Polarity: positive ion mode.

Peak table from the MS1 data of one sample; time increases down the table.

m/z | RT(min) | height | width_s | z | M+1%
547.487 | 17.12 | 3.4e1 | 7 | - | -
585.479 | 17.12 | 3.2e1 | 7 | - | -
748.702 | 17.12 | 2.6e1 | 4 | - | -
371.273 | 17.12 | 2.5e1 | 5 | - | -
466.420 | 17.12 | 2.4e1 | 5 | - | -
526.414 | 17.12 | 2.2e1 | 4 | - | -
642.578 | 17.13 | 5.0e1 | 4 | - | -
670.596 | 17.13 | 4.5e1 | 3 | - | -
385.283 | 17.13 | 2.8e1 | 4 | - | -
504.443 | 17.13 | 2.3e1 | 5 | - | -
226.952 | 17.13 | 1.9e1 | 5 | - | -
749.733 | 17.13 | 1.4e1 | 3 | - | -
574.514 | 17.14 | 5.7e1 | 7 | - | -
686.634 | 17.14 | 5.2e1 | 5 | - | -
722.681 | 17.14 | 5.0e1 | 8 | - | -
558.484 | 17.14 | 4.1e1 | 5 | - | -
129.988 | 17.14 | 2.6e1 | 10 | - | -
506.443 | 17.14 | 2.3e1 | 6 | - | -
527.515 | 17.14 | 2.1e1 | 4 | - | -
744.688 | 17.15 | 3.9e1 | 6 | - | -
443.323 | 17.15 | 3.6e1 | 6 | - | -
627.543 | 17.15 | 3.5e1 | 6 | - | -
514.519 | 17.15 | 1.9e1 | 5 | - | -
158.962 | 17.15 | 1.4e1 | 5 | - | -
486.495 | 17.15 | 1.2e1 | 4 | - | -
380.330 | 17.16 | 2.7e1 | 3 | - | -
685.625 | 17.17 | 4.4e1 | 4 | - | -
641.562 | 17.17 | 3.6e1 | 8 | - | -
543.446 | 17.17 | 2.9e1 | 5 | - | -
102.090 | 17.17 | 2.2e1 | 8 | - | -
341.264 | 17.17 | 2.1e1 | 5 | - | -
452.385 | 17.17 | 1.9e1 | 4 | - | -
536.503 | 17.17 | 5.8e1 | 7 | - | -
619.444 | 17.17 | 3.1e1 | 8 | - | -
496.479 | 17.17 | 3.0e1 | 6 | - | -
663.449 | 17.17 | 2.8e1 | 3 | - | -
557.451 | 17.17 | 2.5e1 | 3 | - | -
392.291 | 17.17 | 2.0e1 | 4 | - | -
745.719 | 17.17 | 1.5e1 | 3 | - | -
359.225 | 17.17 | 1.3e1 | 4 | - | -
615.533 | 17.18 | 5.6e1 | 7 | - | -
524.506 | 17.18 | 4.5e1 | 5 | - | -
597.591 | 17.18 | 4.2e1 | 4 | - | -
313.227 | 17.18 | 2.8e1 | 8 | - | -
584.455 | 17.18 | 2.7e1 | 2 | - | -
265.963 | 17.18 | 2.4e1 | 8 | - | -
629.551 | 17.19 | 5.3e1 | 9 | - | -
524.498 | 17.19 | 5.3e1 | 17 | - | -
549.490 | 17.19 | 5.0e1 | 6 | - | -
545.463 | 17.19 | 3.7e1 | 9 | - | -
539.509 | 17.19 | 3.7e1 | 9 | - | -
551.503 | 17.19 | 3.6e1 | 4 | - | -
754.690 | 17.19 | 2.3e1 | 5 | - | -
562.519 | 17.20 | 5.9e1 | 16 | - | -
522.482 | 17.20 | 5.4e1 | 12 | - | -
563.509 | 17.20 | 5.2e1 | 16 | - | -
549.501 | 17.20 | 5.0e1 | 4 | - | -
547.475 | 17.20 | 4.1e1 | 11 | - | -
539.524 | 17.20 | 3.9e1 | 5 | - | -
559.484 | 17.20 | 3.5e1 | 7 | - | -
103.955 | 17.20 | 3.5e1 | 11 | - | -
463.373 | 17.20 | 1.7e1 | 4 | - | -
575.509 | 17.21 | 5.3e1 | 23 | - | -
627.555 | 17.21 | 4.5e1 | 4 | - | -
573.479 | 17.21 | 4.2e1 | 11 | - | -
523.479 | 17.21 | 3.7e1 | 19 | - | -
226.948 | 17.21 | 2.2e1 | 6 | - | -
561.491 | 17.22 | 5.0e1 | 12 | - | -
669.593 | 17.22 | 4.1e1 | 5 | - | -
487.343 | 17.22 | 3.0e1 | 7 | - | -
526.411 | 17.22 | 2.8e1 | 4 | - | -
102.086 | 17.22 | 1.8e1 | 2 | - | -
540.531 | 17.23 | 5.5e1 | 16 | 1 | 48
419.309 | 17.23 | 5.1e1 | 12 | - | -
441.293 | 17.23 | 5.0e1 | 8 | - | -
146.980 | 17.23 | 5.0e1 | 11 | - | -
526.511 | 17.23 | 4.8e1 | 6 | - | -
518.444 | 17.23 | 2.7e1 | 7 | - | -
509.470 | 17.23 | 2.5e1 | 3 | - | -
484.469 | 17.23 | 1.9e1 | 4 | - | -
691.481 | 17.23 | 1.9e1 | 3 | - | -
124.086 | 17.23 | 1.4e1 | 7 | - | -
511.485 | 17.23 | 3.0e1 | 5 | - | -
711.635 | 17.23 | 2.9e1 | 6 | - | -
597.467 | 17.23 | 2.0e1 | 5 | - | -
504.442 | 17.23 | 1.6e1 | 4 | - | -
577.525 | 17.24 | 5.6e1 | 9 | - | -
716.663 | 17.24 | 4.6e1 | 4 | - | -
583.585 | 17.24 | 3.1e1 | 4 | - | -
570.580 | 17.24 | 3.1e1 | 4 | - | -
697.624 | 17.24 | 3.0e1 | 3 | - | -
506.457 | 17.24 | 2.8e1 | 6 | - | -
408.352 | 17.24 | 2.8e1 | 5 | - | -
491.421 | 17.24 | 2.5e1 | 6 | - | -
544.464 | 17.24 | 2.4e1 | 3 | - | -
358.259 | 17.24 | 1.2e1 | 5 | - | -
644.589 | 17.25 | 5.9e1 | 8 | - | -
574.517 | 17.25 | 5.2e1 | 6 | - | -
720.681 | 17.25 | 4.9e1 | 10 | - | -
732.694 | 17.25 | 4.5e1 | 7 | - | -
696.652 | 17.25 | 3.8e1 | 5 | - | -
102.128 | 17.25 | 3.5e1 | 6 | - | -
677.481 | 17.25 | 2.8e1 | 5 | - | -
631.562 | 17.26 | 5.1e1 | 5 | - | -
443.325 | 17.26 | 4.6e1 | 6 | - | -
546.489 | 17.26 | 4.0e1 | 3 | - | -
584.587 | 17.26 | 3.3e1 | 9 | - | -
643.576 | 17.27 | 5.2e1 | 4 | - | -
574.507 | 17.28 | 5.1e1 | 12 | - | -
445.308 | 17.28 | 3.8e1 | 10 | - | -
146.977 | 17.28 | 3.7e1 | 3 | - | -
717.592 | 17.28 | 3.4e1 | 4 | - | -
507.453 | 17.28 | 2.8e1 | 4 | - | -
675.635 | 17.28 | 4.8e1 | 3 | - | -
692.681 | 17.28 | 4.4e1 | 4 | - | -
512.498 | 17.28 | 3.9e1 | 6 | - | -
380.325 | 17.28 | 2.4e1 | 12 | - | -
551.522 | 17.29 | 5.0e1 | 3 | - | -
586.504 | 17.29 | 4.2e1 | 5 | - | -
687.621 | 17.29 | 4.2e1 | 5 | - | -
511.478 | 17.29 | 3.1e1 | 11 | - | -
742.710 | 17.29 | 2.3e1 | 4 | - | -
753.511 | 17.30 | 5.2e1 | 7 | - | -
102.124 | 17.30 | 3.0e1 | 7 | - | -
703.536 | 17.30 | 2.7e1 | 7 | - | -
845.620 | 17.31 | 3.3e1 | 8 | - | -
102.090 | 17.31 | 3.2e1 | 9 | - | -
480.429 | 17.31 | 2.2e1 | 6 | - | -
105.954 | 17.31 | 1.7e1 | 5 | - | -
158.966 | 17.31 | 1.3e1 | 3 | - | -
651.631 | 17.32 | 4.1e1 | 5 | - | -
587.516 | 17.32 | 3.6e1 | 9 | - | -
339.342 | 17.32 | 3.2e1 | 5 | - | -
558.489 | 17.32 | 3.0e1 | 4 | - | -
535.488 | 17.32 | 2.9e1 | 5 | - | -
515.410 | 17.32 | 2.0e1 | 5 | - | -
495.443 | 17.32 | 1.8e1 | 4 | - | -
690.666 | 17.33 | 5.2e1 | 6 | - | -
684.608 | 17.33 | 4.4e1 | 3 | - | -
534.486 | 17.33 | 4.1e1 | 12 | - | -
521.460 | 17.33 | 3.5e1 | 4 | - | -
611.609 | 17.33 | 3.3e1 | 7 | - | -
545.451 | 17.33 | 2.9e1 | 3 | - | -
518.460 | 17.33 | 1.8e1 | 5 | - | -
327.231 | 17.33 | 1.2e1 | 5 | - | -
701.392 | 17.34 | 5.9e1 | 8 | - | -
581.558 | 17.34 | 5.3e1 | 6 | - | -
665.654 | 17.34 | 5.1e1 | 7 | - | -
844.631 | 17.34 | 4.2e1 | 5 | - | -
715.658 | 17.34 | 3.1e1 | 5 | - | -
508.474 | 17.34 | 3.0e1 | 4 | - | -
265.957 | 17.34 | 2.6e1 | 13 | - | -
731.468 | 17.34 | 2.0e1 | 6 | - | -
226.948 | 17.34 | 1.8e1 | 5 | - | -
555.437 | 17.34 | 1.5e1 | 4 | - | -
681.465 | 17.34 | 5.5e1 | 8 | - | -
628.557 | 17.34 | 3.9e1 | 3 | - | -
399.309 | 17.34 | 3.8e1 | 6 | - | -
570.450 | 17.34 | 3.5e1 | 16 | - | -
583.575 | 17.34 | 3.1e1 | 7 | - | -
494.455 | 17.34 | 2.4e1 | 4 | - | -
671.586 | 17.35 | 3.7e1 | 4 | - | -
639.544 | 17.35 | 3.3e1 | 5 | - | -
546.482 | 17.35 | 3.2e1 | 3 | - | -
217.103 | 17.35 | 3.0e1 | 9 | - | -
656.591 | 17.36 | 5.2e1 | 9 | - | -
600.522 | 17.36 | 4.8e1 | 4 | - | -
560.505 | 17.36 | 4.5e1 | 3 | - | -
539.515 | 17.36 | 3.4e1 | 4 | - | -
707.476 | 17.36 | 3.1e1 | 8 | - | -
556.574 | 17.36 | 2.5e1 | 7 | - | -
408.354 | 17.36 | 1.9e1 | 5 | - | -
467.420 | 17.36 | 1.7e1 | 7 | - | -
617.561 | 17.37 | 4.5e1 | 4 | - | -
706.677 | 17.37 | 4.3e1 | 6 | - | -
558.476 | 17.37 | 3.5e1 | 4 | - | -
525.499 | 17.37 | 3.4e1 | 4 | - | -
727.667 | 17.37 | 2.4e1 | 4 | - | -
528.528 | 17.37 | 2.0e1 | 5 | - | -
158.960 | 17.37 | 1.7e1 | 4 | - | -
510.481 | 17.38 | 4.5e1 | 6 | - | -
612.529 | 17.38 | 4.4e1 | 4 | - | -
687.629 | 17.38 | 4.1e1 | 6 | - | -
526.520 | 17.38 | 4.0e1 | 9 | - | -
357.254 | 17.38 | 3.7e1 | 7 | - | -
710.667 | 17.38 | 3.5e1 | 5 | - | -
394.334 | 17.38 | 1.9e1 | 8 | - | -
554.547 | 17.39 | 5.9e1 | 6 | - | -
581.550 | 17.39 | 5.4e1 | 3 | - | -
585.497 | 17.39 | 3.2e1 | 6 | - | -
407.331 | 17.39 | 2.5e1 | 3 | - | -
498.487 | 17.39 | 1.8e1 | 4 | - | -
579.538 | 17.40 | 5.7e1 | 10 | - | -
686.632 | 17.40 | 5.6e1 | 7 | - | -
586.511 | 17.40 | 3.7e1 | 3 | - | -
406.325 | 17.40 | 3.2e1 | 2 | - | -
158.964 | 17.40 | 1.8e1 | 4 | - | -
565.523 | 17.41 | 5.7e1 | 7 | - | -
520.476 | 17.41 | 3.6e1 | 5 | - | -
730.684 | 17.41 | 3.2e1 | 5 | - | -
742.485 | 17.42 | 5.9e1 | 2 | - | -
671.603 | 17.42 | 4.5e1 | 3 | - | -
705.517 | 17.42 | 3.1e1 | 5 | - | -
521.473 | 17.42 | 3.0e1 | 7 | - | -
396.317 | 17.42 | 1.3e1 | 4 | - | -
706.700 | 17.43 | 3.6e1 | 3 | - | -
542.438 | 17.43 | 2.6e1 | 4 | - | -
527.414 | 17.43 | 1.7e1 | 3 | - | -
146.978 | 17.44 | 4.4e1 | 10 | - | -
673.614 | 17.44 | 4.4e1 | 4 | - | -
129.987 | 17.44 | 2.7e1 | 13 | - | -
525.504 | 17.44 | 2.6e1 | 6 | - | -
112.085 | 17.44 | 2.3e1 | 7 | - | -
535.485 | 17.45 | 3.7e1 | 2 | - | -
526.518 | 17.45 | 3.7e1 | 3 | - | -
217.100 | 17.45 | 2.8e1 | 9 | - | -
532.480 | 17.45 | 2.5e1 | 4 | - | -
424.351 | 17.45 | 2.3e1 | 4 | - | -
273.161 | 17.45 | 2.2e1 | 8 | - | -
670.598 | 17.45 | 5.2e1 | 7 | - | -
629.547 | 17.45 | 5.0e1 | 12 | - | -
643.558 | 17.45 | 5.0e1 | 7 | - | -
561.490 | 17.45 | 4.2e1 | 7 | - | -
641.563 | 17.45 | 3.9e1 | 5 | - | -
712.651 | 17.45 | 3.6e1 | 5 | - | -
571.467 | 17.45 | 3.4e1 | 5 | - | -
313.226 | 17.45 | 2.8e1 | 5 | - | -
503.397 | 17.45 | 2.5e1 | 7 | - | -
724.658 | 17.46 | 3.7e1 | 5 | - | -
685.606 | 17.46 | 3.7e1 | 6 | - | -
689.497 | 17.46 | 1.7e1 | 4 | - | -
600.516 | 17.47 | 4.7e1 | 7 | - | -
684.190 | 17.47 | 3.1e1 | 7 | - | -
265.961 | 17.47 | 2.9e1 | 7 | - | -
537.503 | 17.48 | 4.6e1 | 12 | - | -
586.508 | 17.48 | 4.2e1 | 9 | - | -
625.627 | 17.48 | 3.8e1 | 12 | - | -
698.198 | 17.48 | 2.9e1 | 5 | - | -
700.189 | 17.48 | 1.7e1 | 5 | - | -
536.503 | 17.49 | 5.5e1 | 15 | - | -
534.482 | 17.49 | 4.8e1 | 3 | - | -
752.510 | 17.49 | 4.6e1 | 3 | - | -
689.638 | 17.49 | 4.4e1 | 9 | - | -
401.281 | 17.49 | 3.7e1 | 13 | - | -
496.473 | 17.49 | 3.2e1 | 7 | - | -
761.545 | 17.49 | 1.9e1 | 9 | - | -
663.635 | 17.50 | 5.8e1 | 13 | - | -
643.570 | 17.50 | 5.1e1 | 10 | - | -
677.644 | 17.50 | 4.7e1 | 7 | - | -
807.552 | 17.50 | 3.7e1 | 3 | - | -
545.466 | 17.50 | 3.0e1 | 5 | - | -
583.589 | 17.50 | 2.9e1 | 8 | - | -
527.502 | 17.50 | 2.0e1 | 5 | - | -
645.570 | 17.50 | 5.6e1 | 4 | - | -
524.501 | 17.50 | 5.5e1 | 12 | - | -
766.510 | 17.50 | 4.3e1 | 4 | 1 | 44
587.511 | 17.50 | 3.9e1 | 7 | - | -
664.446 | 17.50 | 3.1e1 | 9 | - | -
494.446 | 17.50 | 3.0e1 | 3 | - | -
102.088 | 17.50 | 2.5e1 | 8 | - | -
665.637 | 17.51 | 4.6e1 | 3 | - | -
691.653 | 17.51 | 4.4e1 | 3 | - | -
498.479 | 17.51 | 3.2e1 | 5 | - | -
685.182 | 17.51 | 2.4e1 | 4 | - | -
516.444 | 17.51 | 1.7e1 | 4 | - | -
565.531 | 17.52 | 5.6e1 | 7 | - | -
628.554 | 17.52 | 5.4e1 | 13 | - | -
601.523 | 17.52 | 5.2e1 | 4 | - | -
544.459 | 17.52 | 2.1e1 | 3 | - | -
579.543 | 17.53 | 5.9e1 | 5 | - | -
588.525 | 17.53 | 5.8e1 | 5 | - | -
675.630 | 17.53 | 5.2e1 | 9 | - | -
738.668 | 17.53 | 2.7e1 | 4 | - | -
531.451 | 17.53 | 2.6e1 | 9 | - | -
507.446 | 17.53 | 2.3e1 | 12 | - | -
512.390 | 17.53 | 1.1e1 | 4 | - | -
708.683 | 17.54 | 5.2e1 | 4 | - | -
641.543 | 17.54 | 3.9e1 | 5 | - | -
520.470 | 17.54 | 3.9e1 | 5 | - | -
558.477 | 17.54 | 2.9e1 | 2 | - | -
468.450 | 17.54 | 2.1e1 | 5 | - | -
536.492 | 17.55 | 5.3e1 | 6 | - | -
642.563 | 17.55 | 5.2e1 | 9 | - | -
744.681 | 17.55 | 4.4e1 | 6 | - | -
572.495 | 17.55 | 4.4e1 | 7 | - | -
526.519 | 17.55 | 3.9e1 | 3 | - | -
762.700 | 17.55 | 3.0e1 | 4 | - | -
756.681 | 17.55 | 2.9e1 | 3 | - | -
406.313 | 17.55 | 2.8e1 | 4 | - | -
540.524 | 17.56 | 5.6e1 | 5 | - | -
702.659 | 17.56 | 4.8e1 | 6 | - | -
668.599 | 17.56 | 4.5e1 | 5 | - | -
567.542 | 17.56 | 4.5e1 | 5 | - | -
559.478 | 17.56 | 2.9e1 | 7 | - | -
424.357 | 17.56 | 2.0e1 | 4 | - | -
438.387 | 17.56 | 1.7e1 | 5 | - | -
484.475 | 17.56 | 1.6e1 | 5 | - | -
589.528 | 17.56 | 5.5e1 | 6 | - | -
686.620 | 17.56 | 4.9e1 | 6 | - | -
640.563 | 17.56 | 4.4e1 | 4 | - | -
217.104 | 17.56 | 3.2e1 | 5 | - | -
625.637 | 17.56 | 3.2e1 | 5 | - | -
413.261 | 17.56 | 3.1e1 | 7 | - | -
380.324 | 17.56 | 2.4e1 | 5 | - | -
182.187 | 17.57 | 5.9e1 | 24 | - | -
534.480 | 17.57 | 5.8e1 | 6 | - | -
551.515 | 17.57 | 5.4e1 | 9 | - | -
565.520 | 17.57 | 4.7e1 | 6 | - | -
525.507 | 17.57 | 3.4e1 | 7 | - | -
261.135 | 17.57 | 1.8e1 | 5 | - | -
533.357 | 17.57 | 1.6e1 | 5 | - | -
688.645 | 17.58 | 5.7e1 | 5 | - | -
102.125 | 17.59 | 5.5e1 | 7 | - | -
128.142 | 17.59 | 5.4e1 | 4 | - | -
535.479 | 17.59 | 3.8e1 | 13 | - | -
557.442 | 17.59 | 3.6e1 | 4 | - | -
510.480 | 17.59 | 3.4e1 | 5 | - | -
429.303 | 17.59 | 3.3e1 | 5 | - | -
116.104 | 17.59 | 2.9e1 | 3 | - | -
506.444 | 17.59 | 2.5e1 | 6 | - | -
327.246 | 17.59 | 1.5e1 | 4 | - | -
443.318 | 17.60 | 3.2e1 | 9 | - | -
683.604 | 17.60 | 3.0e1 | 5 | - | -
585.487 | 17.61 | 3.0e1 | 4 | - | -
547.493 | 17.61 | 2.9e1 | 3 | - | -
761.584 | 17.61 | 2.4e1 | 6 | - | -
513.400 | 17.61 | 2.2e1 | 7 | - | -
141.135 | 17.61 | 5.4e1 | 4 | - | -
629.556 | 17.61 | 5.3e1 | 6 | - | -
614.538 | 17.61 | 5.1e1 | 5 | - | -
158.964 | 17.61 | 4.3e1 | 8 | - | -
430.905 | 17.61 | 3.9e1 | 5 | - | -
710.668 | 17.62 | 5.0e1 | 3 | - | -
687.620 | 17.62 | 4.6e1 | 5 | - | -
522.479 | 17.62 | 4.4e1 | 9 | - | -
561.499 | 17.62 | 4.1e1 | 4 | - | -
445.308 | 17.62 | 3.6e1 | 6 | - | -
766.708 | 17.62 | 2.6e1 | 3 | - | -
763.696 | 17.62 | 2.2e1 | 6 | - | -
529.425 | 17.62 | 1.7e1 | 3 | - | -
635.610 | 17.63 | 5.8e1 | 6 | - | -
726.649 | 17.63 | 3.6e1 | 12 | - | -
523.483 | 17.63 | 2.9e1 | 6 | - | -
758.696 | 17.63 | 2.9e1 | 3 | - | -
542.541 | 17.63 | 2.7e1 | 10 | - | -
304.973 | 17.63 | 2.0e1 | 4 | - | -
704.663 | 17.64 | 5.8e1 | 9 | - | -
567.552 | 17.64 | 5.5e1 | 5 | - | -
669.595 | 17.64 | 4.6e1 | 7 | - | -
129.988 | 17.64 | 2.7e1 | 7 | - | -
775.590 | 17.64 | 1.8e1 | 5 | - | -
707.444 | 17.64 | 1.6e1 | 6 | - | -
533.346 | 17.64 | 1.3e1 | 5 | - | -
589.520 | 17.65 | 5.7e1 | 3 | - | -
720.690 | 17.65 | 4.6e1 | 4 | - | -
313.232 | 17.65 | 3.1e1 | 11 | - | -
515.424 | 17.65 | 2.3e1 | 3 | - | -
656.588 | 17.66 | 5.6e1 | 8 | - | -
702.650 | 17.66 | 5.3e1 | 4 | - | -
524.491 | 17.66 | 4.1e1 | 4 | - | -
685.417 | 17.66 | 3.7e1 | 7 | 1 | 55
508.473 | 17.66 | 2.9e1 | 4 | - | -
366.314 | 17.66 | 2.0e1 | 5 | - | -
173.197 | 17.66 | 1.4e1 | 7 | - | -
549.487 | 17.67 | 4.3e1 | 5 | - | -
641.556 | 17.67 | 4.3e1 | 4 | - | -
557.462 | 17.67 | 3.4e1 | 7 | - | -
569.559 | 17.67 | 3.0e1 | 5 | - | -
494.446 | 17.67 | 2.7e1 | 6 | - | -
705.492 | 17.67 | 2.1e1 | 4 | - | -
621.418 | 17.67 | 1.8e1 | 5 | - | -
601.513 | 17.67 | 5.4e1 | 7 | - | -
708.666 | 17.67 | 5.4e1 | 5 | - | -
554.552 | 17.67 | 5.3e1 | 8 | 1 | 52
699.635 | 17.67 | 3.8e1 | 3 | - | -
738.675 | 17.67 | 3.2e1 | 8 | - | -
509.467 | 17.67 | 2.7e1 | 12 | - | -
380.335 | 17.67 | 2.2e1 | 7 | - | -
459.328 | 17.67 | 1.5e1 | 5 | - | -
479.418 | 17.67 | 1.5e1 | 5 | - | -
548.495 | 17.68 | 5.5e1 | 11 | - | -
587.501 | 17.68 | 4.8e1 | 3 | - | -
613.523 | 17.68 | 4.3e1 | 7 | - | -
671.604 | 17.68 | 4.2e1 | 10 | - | -
540.542 | 17.69 | 5.3e1 | 6 | - | -
524.503 | 17.69 | 5.0e1 | 3 | - | -
694.497 | 17.69 | 4.7e1 | 8 | - | -
559.473 | 17.69 | 3.6e1 | 3 | - | -
504.430 | 17.69 | 1.7e1 | 3 | - | -
170.094 | 17.69 | 1.5e1 | 7 | - | -
469.313 | 17.69 | 1.4e1 | 4 | - | -
540.532 | 17.70 | 5.4e1 | 5 | - | -
541.532 | 17.70 | 3.2e1 | 12 | - | -
507.454 | 17.70 | 3.0e1 | 8 | - | -
527.417 | 17.70 | 2.2e1 | 3 | - | -
752.518 | 17.70 | 1.9e1 | 2 | - | -
424.363 | 17.70 | 1.9e1 | 4 | - | -
657.589 | 17.71 | 5.9e1 | 13 | - | -
643.564 | 17.71 | 5.7e1 | 6 | - | -
567.542 | 17.71 | 5.3e1 | 6 | - | -
